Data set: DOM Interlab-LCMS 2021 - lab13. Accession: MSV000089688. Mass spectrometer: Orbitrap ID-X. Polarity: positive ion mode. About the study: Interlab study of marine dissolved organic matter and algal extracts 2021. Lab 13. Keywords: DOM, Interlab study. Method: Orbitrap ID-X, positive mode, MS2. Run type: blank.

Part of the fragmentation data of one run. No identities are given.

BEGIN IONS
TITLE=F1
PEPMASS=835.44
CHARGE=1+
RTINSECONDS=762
89.15 17
133.22 13
142.20 7
161.59 7
173.54 100
173.55 55
207.73 7
207.75 8
217.27 8
225.88 9
232.11 7
241.02 8
309.94 8
324.81 8
384.26 10
714.38 10
772.65 9
835.44 13
END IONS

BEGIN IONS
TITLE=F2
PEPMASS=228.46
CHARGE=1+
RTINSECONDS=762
83.17 4
95.18 9
102.19 4
113.02 3
119.09 12
120.09 21
125.24 3
126.14 5
142.12 29
143.13 38
149.09 3
164.13 6
166.78 4
173.54 6
173.55 7
187.17 16
228.46 100
228.49 8
END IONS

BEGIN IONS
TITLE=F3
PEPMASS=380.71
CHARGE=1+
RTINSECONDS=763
71.16 9
85.19 7
89.15 61
107.18 5
130.22 6
133.22 44
151.25 10
173.54 4
173.55 9
177.29 9
195.32 100
196.32 12
363.67 27
364.68 6
END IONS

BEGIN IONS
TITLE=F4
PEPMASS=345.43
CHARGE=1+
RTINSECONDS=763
91.07 13
117.20 3
130.12 3
154.54 3
165.06 2
169.96 3
173.54 7
173.55 15
174.36 2
175.92 3
197.61 3
209.53 2
330.39 3
345.40 4
345.43 100
345.58 4
END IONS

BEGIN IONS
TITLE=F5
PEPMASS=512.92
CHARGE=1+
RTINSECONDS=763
71.16 10
89.15 100
90.15 21
91.15 9
132.04 7
133.22 79
134.22 21
135.22 10
146.85 7
146.86 8
169.39 6
173.54 10
177.29 22
327.53 29
328.53 49
329.53 68
330.54 11
458.28 7
END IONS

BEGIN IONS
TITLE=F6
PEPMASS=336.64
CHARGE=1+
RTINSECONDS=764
60.16 4
71.16 32
81.03 3
85.19 18
89.15 68
91.07 4
99.22 3
107.18 7
130.22 10
133.22 19
151.25 100
152.25 4
170.60 3
173.54 17
210.39 5
265.88 3
319.60 24
320.61 6
END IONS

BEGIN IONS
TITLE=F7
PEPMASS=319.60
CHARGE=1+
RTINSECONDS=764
69.10 4
69.14 4
71.16 20
73.10 5
85.19 14
89.15 40
101.16 6
133.22 11
151.21 4
151.25 28
166.25 12
173.54 8
201.25 4
219.27 14
278.49 35
279.37 100
279.49 8
END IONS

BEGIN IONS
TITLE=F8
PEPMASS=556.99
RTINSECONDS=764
87.13 4
89.15 90
90.15 4
130.22 8
133.22 81
134.22 5
177.29 26
221.36 5
223.28 4
225.27 4
283.46 4
299.36 6
327.53 5
355.42 16
356.42 13
371.60 100
372.60 26
556.99 26
END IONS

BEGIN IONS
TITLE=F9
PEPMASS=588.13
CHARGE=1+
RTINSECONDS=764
79.90 4
88.23 4
89.15 5
127.35 3
166.54 3
173.54 24
242.24 3
253.84 3
259.89 3
283.54 6
285.96 4
302.08 3
378.30 4
392.02 4
475.56 4
500.17 3
508.82 3
588.13 100
END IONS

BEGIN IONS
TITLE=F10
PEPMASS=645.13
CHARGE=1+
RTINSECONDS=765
87.13 6
89.15 100
130.22 9
131.20 4
133.22 92
134.22 5
173.55 4
177.29 32
221.36 5
283.46 4
371.60 3
415.67 5
459.74 86
460.74 18
628.09 4
645.13 55
END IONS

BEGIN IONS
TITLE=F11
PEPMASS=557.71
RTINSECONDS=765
89.15 100
90.15 16
133.22 82
134.22 21
173.54 6
177.29 25
178.29 11
223.28 8
225.27 6
299.36 6
300.36 5
355.42 17
356.42 26
357.42 20
371.60 67
372.60 86
540.96 7
558.00 49
END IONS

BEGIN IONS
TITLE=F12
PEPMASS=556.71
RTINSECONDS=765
87.13 3
89.15 82
133.22 76
177.29 21
221.36 6
223.28 4
225.27 4
283.46 5
299.36 3
327.53 6
355.42 16
356.42 5
371.60 100
539.95 4
556.99 31
END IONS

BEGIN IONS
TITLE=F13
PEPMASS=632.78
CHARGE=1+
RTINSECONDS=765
91.15 15
114.19 33
223.28 58
225.27 20
285.29 40
299.36 28
345.32 16
355.42 72
356.42 22
357.40 64
358.40 18
359.38 100
360.39 28
371.47 46
372.47 15
415.45 43
416.45 16
431.49 17
END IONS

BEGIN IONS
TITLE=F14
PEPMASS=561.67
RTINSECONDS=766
122.00 2
127.35 2
133.09 2
171.33 2
173.54 3
173.55 4
173.55 3
301.42 2
386.66 2
561.67 100
561.95 62
END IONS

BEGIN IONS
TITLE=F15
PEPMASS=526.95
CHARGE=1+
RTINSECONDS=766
71.16 10
85.19 8
87.13 11
89.15 100
90.15 11
130.12 8
133.22 77
134.22 20
146.84 8
146.86 8
173.54 7
177.29 33
239.39 7
327.53 58
328.53 53
329.53 11
510.91 14
511.89 11
END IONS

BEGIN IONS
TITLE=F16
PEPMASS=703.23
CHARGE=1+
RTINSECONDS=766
85.19 8
87.13 13
89.15 100
130.22 6
131.20 10
133.22 91
173.54 9
173.55 31
177.29 36
221.36 9
271.53 6
283.46 6
327.53 7
503.81 52
504.81 14
686.20 16
687.20 8
703.24 64
END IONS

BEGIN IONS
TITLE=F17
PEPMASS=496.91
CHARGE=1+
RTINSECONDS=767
87.13 3
89.15 69
90.15 7
97.09 3
133.22 63
146.85 4
147.29 3
173.54 5
173.55 6
177.29 17
195.32 6
197.39 6
239.39 7
254.23 3
283.46 100
284.46 19
496.88 3
496.91 14
END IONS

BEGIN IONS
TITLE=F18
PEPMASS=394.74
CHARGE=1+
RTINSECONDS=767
71.16 12
85.19 7
89.15 49
107.18 4
133.22 32
151.25 5
163.26 5
173.54 5
177.29 7
195.32 100
196.32 8
209.31 4
354.76 4
377.70 24
378.71 7
END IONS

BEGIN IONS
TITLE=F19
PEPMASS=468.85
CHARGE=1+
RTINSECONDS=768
89.15 57
130.22 5
133.22 45
177.29 15
195.32 4
239.39 5
283.46 100
284.46 12
451.81 4
468.85 5
END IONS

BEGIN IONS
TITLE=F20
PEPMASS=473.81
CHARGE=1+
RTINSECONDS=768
75.77 1
87.69 2
89.15 2
173.54 13
179.27 2
188.64 2
191.71 2
192.07 1
229.92 2
277.55 2
301.10 1
335.43 1
381.47 2
405.14 1
473.75 4
473.81 100
END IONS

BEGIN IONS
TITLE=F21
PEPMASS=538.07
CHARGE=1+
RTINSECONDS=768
89.15 10
130.12 4
133.22 7
173.54 11
173.54 44
223.28 19
281.33 5
281.57 29
282.56 86
282.58 35
283.56 100
284.57 13
299.36 8
299.60 36
300.61 42
345.58 11
355.42 7
521.04 4
END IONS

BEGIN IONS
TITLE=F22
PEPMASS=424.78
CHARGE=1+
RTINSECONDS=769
89.15 49
130.22 5
133.22 41
151.25 4
177.29 7
195.32 5
239.39 100
240.39 9
END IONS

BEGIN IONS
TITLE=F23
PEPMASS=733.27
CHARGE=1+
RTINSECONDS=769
85.19 7
87.13 12
89.15 100
117.21 10
130.22 9
133.22 80
134.22 8
173.54 26
177.29 30
221.36 6
257.50 5
283.46 7
301.57 4
547.88 25
548.88 9
716.24 25
717.24 17
733.28 77
END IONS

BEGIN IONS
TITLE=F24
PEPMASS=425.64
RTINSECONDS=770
89.15 78
90.15 18
133.22 59
134.22 21
151.25 6
152.25 3
173.54 4
177.29 8
178.29 4
195.32 5
239.39 100
240.39 82
328.41 3
408.75 6
425.64 12
END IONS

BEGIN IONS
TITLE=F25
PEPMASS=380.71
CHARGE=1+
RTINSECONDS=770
89.15 51
107.18 4
130.22 4
133.22 32
151.25 6
177.29 7
195.32 100
196.32 8
END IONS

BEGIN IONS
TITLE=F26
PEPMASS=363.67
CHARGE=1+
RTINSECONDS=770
71.16 4
89.15 100
90.15 4
91.07 3
107.18 5
130.22 4
133.22 49
151.25 19
177.29 9
195.32 93
196.32 7
363.61 9
END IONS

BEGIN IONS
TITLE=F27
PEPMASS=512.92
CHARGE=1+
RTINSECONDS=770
89.15 100
90.15 17
130.22 9
133.22 94
134.22 26
173.54 5
177.29 23
178.29 10
221.36 3
239.39 4
240.39 3
283.46 4
284.46 4
327.53 78
328.53 100
329.53 22
496.89 11
497.89 3
END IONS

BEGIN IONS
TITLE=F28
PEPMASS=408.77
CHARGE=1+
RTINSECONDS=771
71.16 3
89.15 54
90.15 4
107.18 3
133.22 34
134.22 5
151.25 7
163.26 4
173.54 15
177.29 8
195.32 100
196.32 6
197.39 5
239.39 8
240.39 10
241.46 4
391.73 3
408.77 4
END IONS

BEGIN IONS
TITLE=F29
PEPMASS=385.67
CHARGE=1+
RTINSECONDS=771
91.07 3
102.64 2
115.18 2
130.12 3
145.71 2
146.84 3
146.85 4
146.87 2
173.54 4
259.43 2
322.42 2
324.65 9
345.43 13
368.64 2
368.66 2
385.65 3
385.67 100
385.72 3
END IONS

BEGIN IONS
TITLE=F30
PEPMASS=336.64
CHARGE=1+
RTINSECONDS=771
71.16 3
73.10 5
89.15 59
107.18 3
130.22 6
133.22 12
151.25 100
152.25 6
END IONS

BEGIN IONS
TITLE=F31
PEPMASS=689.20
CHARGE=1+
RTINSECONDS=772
85.19 10
87.13 9
89.15 100
117.21 6
130.22 8
131.20 4
133.22 83
173.54 6
177.29 25
221.36 5
257.50 6
283.46 3
301.57 8
503.81 26
504.81 8
672.16 20
673.16 12
689.20 46
END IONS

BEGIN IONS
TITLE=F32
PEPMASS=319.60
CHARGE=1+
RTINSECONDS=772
71.16 6
85.19 5
89.15 71
107.18 3
130.22 4
133.22 10
151.21 4
151.25 50
166.25 24
173.54 14
201.25 6
219.27 16
278.49 32
279.37 100
279.49 7
END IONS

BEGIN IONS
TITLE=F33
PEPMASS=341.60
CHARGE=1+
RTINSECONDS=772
82.81 2
86.15 5
87.13 2
96.94 2
101.92 2
112.65 2
120.96 2
124.31 2
146.85 3
173.54 4
282.56 2
290.21 2
301.37 6
341.50 2
341.55 2
341.60 100
341.70 3
341.74 20
END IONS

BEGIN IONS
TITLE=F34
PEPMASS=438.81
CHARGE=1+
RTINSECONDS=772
71.16 14
85.19 9
89.15 59
130.22 5
133.22 52
151.25 6
173.54 6
177.29 9
195.32 5
239.39 100
240.39 9
421.77 43
422.77 10
438.81 4
END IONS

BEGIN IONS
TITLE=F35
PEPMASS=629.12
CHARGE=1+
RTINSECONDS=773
80.20 7
89.15 99
100.55 7
133.22 100
146.85 10
173.51 7
173.54 15
173.55 11
177.29 24
255.48 55
327.53 7
404.53 8
415.67 64
416.67 11
588.13 13
589.14 11
629.00 17
629.12 38
END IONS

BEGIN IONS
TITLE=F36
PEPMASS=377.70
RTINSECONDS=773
71.16 58
85.15 7
85.19 41
87.13 7
89.15 90
107.18 6
130.21 10
133.22 45
143.25 38
151.25 15
173.54 8
173.55 19
177.29 10
195.32 100
196.32 6
337.44 8
377.47 4
377.70 25
END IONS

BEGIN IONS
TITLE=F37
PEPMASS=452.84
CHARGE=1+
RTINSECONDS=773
89.15 55
103.14 4
133.22 41
151.25 4
163.29 5
173.55 6
177.29 7
195.32 7
197.39 5
239.39 100
240.39 9
317.51 4
435.80 4
452.84 8
END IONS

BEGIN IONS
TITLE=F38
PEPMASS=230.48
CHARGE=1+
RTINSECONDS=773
57.13 6
58.12 53
61.86 3
62.12 13
64.09 4
67.16 4
88.92 4
122.09 5
123.69 3
134.61 4
144.22 4
146.84 5
146.84 5
146.85 6
173.54 5
209.47 4
212.45 5
230.48 100
END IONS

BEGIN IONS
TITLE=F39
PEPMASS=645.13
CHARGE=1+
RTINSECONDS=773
85.19 10
87.13 9
89.15 100
117.21 6
130.22 9
131.20 4
133.22 81
173.54 6
177.29 27
221.36 7
257.50 8
283.46 4
301.57 6
459.74 35
460.74 8
628.09 34
629.09 16
645.13 71
END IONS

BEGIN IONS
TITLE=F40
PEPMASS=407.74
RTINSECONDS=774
71.16 4
85.15 5
87.13 5
89.15 88
130.22 7
133.22 69
151.25 12
163.26 3
173.54 27
177.29 11
195.32 100
197.39 6
239.39 50
240.39 4
363.67 5
389.87 3
391.73 4
407.74 4
END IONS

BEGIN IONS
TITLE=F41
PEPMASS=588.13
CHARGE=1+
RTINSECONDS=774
89.15 5
92.74 2
96.88 3
119.29 3
125.54 2
146.22 3
154.56 3
173.53 3
173.54 18
173.56 2
215.37 3
236.84 3
283.54 8
367.81 3
476.09 3
493.22 3
588.13 100
END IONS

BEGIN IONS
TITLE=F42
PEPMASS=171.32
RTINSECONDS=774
52.67 4
55.11 23
72.12 82
77.94 3
83.17 25
83.17 5
83.92 3
89.16 59
130.21 5
130.29 13
146.84 4
146.85 4
146.86 5
161.24 4
164.27 4
171.32 100
END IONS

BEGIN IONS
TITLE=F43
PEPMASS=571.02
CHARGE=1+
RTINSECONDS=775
85.19 7
87.13 8
89.15 100
90.15 5
117.21 4
130.21 9
133.22 94
134.22 6
173.54 5
177.29 28
221.36 7
283.46 8
327.53 5
371.60 92
372.60 21
553.98 19
554.99 10
571.02 40
END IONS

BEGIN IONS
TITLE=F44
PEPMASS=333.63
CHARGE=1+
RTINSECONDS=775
69.14 3
71.16 100
72.16 4
85.19 60
86.19 3
89.15 85
107.18 4
130.12 3
133.22 22
151.25 71
152.25 3
165.22 6
173.54 5
333.63 5
END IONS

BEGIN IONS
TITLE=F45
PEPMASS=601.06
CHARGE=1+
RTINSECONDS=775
85.19 12
87.13 6
89.15 100
90.15 4
117.21 5
130.22 9
133.22 74
134.22 6
173.55 4
177.29 25
221.36 7
257.50 10
301.57 7
415.67 33
416.67 8
584.02 42
585.03 23
601.06 52
END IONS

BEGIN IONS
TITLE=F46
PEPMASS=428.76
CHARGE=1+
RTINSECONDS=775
67.12 15
69.14 28
81.15 35
83.17 29
95.18 18
97.20 20
109.21 32
123.24 12
173.54 61
301.59 23
309.59 23
319.62 79
320.62 16
336.66 100
337.66 22
354.69 28
382.71 12
428.80 22
END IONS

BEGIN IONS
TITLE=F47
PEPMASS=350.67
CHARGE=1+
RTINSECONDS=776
71.16 47
85.19 30
89.15 56
133.22 19
151.25 100
152.25 7
333.63 38
334.63 9
END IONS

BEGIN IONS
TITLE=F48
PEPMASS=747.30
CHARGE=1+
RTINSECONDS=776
85.19 6
87.13 14
89.15 100
130.22 11
131.20 7
133.22 95
134.22 7
173.54 18
177.29 27
221.36 5
283.46 6
503.81 6
547.88 57
548.88 17
576.08 8
730.26 7
731.26 6
747.31 66
END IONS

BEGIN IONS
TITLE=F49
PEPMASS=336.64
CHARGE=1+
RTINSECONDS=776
71.16 5
85.19 5
89.15 59
107.18 3
130.22 6
133.22 13
151.25 100
152.25 6
173.54 8
210.39 5
319.60 4
END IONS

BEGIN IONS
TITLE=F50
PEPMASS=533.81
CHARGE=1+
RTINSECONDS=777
90.83 2
91.27 2
131.16 3
173.54 5
173.55 13
174.17 3
229.37 3
236.64 3
242.17 3
263.50 3
268.56 2
424.81 2
444.36 2
468.65 2
471.76 5
533.81 100
533.87 6
533.91 2
END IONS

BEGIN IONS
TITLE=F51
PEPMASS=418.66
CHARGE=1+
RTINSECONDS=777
71.16 6
81.49 6
101.16 18
107.33 6
111.15 39
129.18 51
146.84 8
147.21 17
149.17 15
173.54 10
183.28 24
201.31 100
202.32 12
255.41 6
282.48 6
300.58 6
329.49 13
401.62 71
END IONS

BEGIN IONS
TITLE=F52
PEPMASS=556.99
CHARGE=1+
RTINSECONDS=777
73.14 5
85.19 17
89.15 100
117.21 7
130.22 9
133.22 82
134.22 6
173.54 13
177.29 23
221.36 6
257.50 13
283.46 4
301.57 7
371.60 34
372.60 8
539.95 50
540.95 29
556.99 33
END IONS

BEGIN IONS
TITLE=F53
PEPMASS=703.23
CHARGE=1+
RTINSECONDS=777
87.13 13
89.15 100
90.15 5
130.22 8
131.20 4
133.22 85
134.22 4
173.54 12
175.27 4
177.29 24
178.29 4
221.36 5
459.74 4
503.81 59
504.81 15
686.19 9
687.19 6
703.23 52
END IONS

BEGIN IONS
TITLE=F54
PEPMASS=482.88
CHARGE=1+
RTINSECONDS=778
71.16 9
85.19 7
87.13 5
89.15 100
90.15 16
101.16 7
133.22 71
134.22 17
173.54 13
173.55 5
177.29 23
178.29 9
239.39 6
283.46 91
284.46 73
285.46 10
466.85 27
467.85 7
END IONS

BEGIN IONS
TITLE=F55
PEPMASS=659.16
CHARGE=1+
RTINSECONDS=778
85.19 3
87.13 9
89.15 98
130.22 10
131.20 5
133.22 100
134.22 6
173.54 10
175.27 4
177.29 31
221.36 6
283.46 4
415.67 4
459.74 73
460.74 17
642.12 10
643.12 5
659.16 56
END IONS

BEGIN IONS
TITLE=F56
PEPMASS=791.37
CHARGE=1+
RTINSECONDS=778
87.13 10
89.15 80
90.15 11
130.22 8
131.20 6
133.22 100
134.22 23
168.91 7
173.54 25
173.55 16
175.27 10
177.29 22
221.36 7
376.20 6
591.94 25
592.95 71
593.95 27
739.08 6
END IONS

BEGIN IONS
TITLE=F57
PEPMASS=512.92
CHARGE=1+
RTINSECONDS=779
71.16 17
85.19 14
89.15 100
117.21 4
130.22 9
133.22 76
134.22 6
177.29 25
221.36 5
257.50 9
283.46 5
301.57 6
327.53 51
328.53 9
495.88 58
496.89 24
512.92 26
513.01 7
END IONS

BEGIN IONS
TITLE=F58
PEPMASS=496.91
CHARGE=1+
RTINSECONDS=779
87.13 13
89.15 93
90.15 10
127.45 6
133.22 74
134.22 15
146.84 7
146.85 7
173.54 12
175.27 9
177.29 31
195.32 7
239.39 6
283.46 100
284.46 44
285.46 9
327.53 18
481.85 13
END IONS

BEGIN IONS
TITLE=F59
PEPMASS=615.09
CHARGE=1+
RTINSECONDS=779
87.13 7
89.15 100
90.15 4
130.22 9
131.20 4
133.22 93
134.22 5
173.54 4
177.29 31
221.36 8
283.46 5
327.53 3
371.60 6
415.67 93
416.67 20
598.05 11
599.05 5
615.09 49
END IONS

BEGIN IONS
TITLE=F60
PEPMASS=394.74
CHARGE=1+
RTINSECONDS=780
71.16 14
85.19 10
89.15 59
107.18 4
133.22 36
151.25 7
177.29 8
195.32 100
196.32 8
377.70 37
378.70 8
END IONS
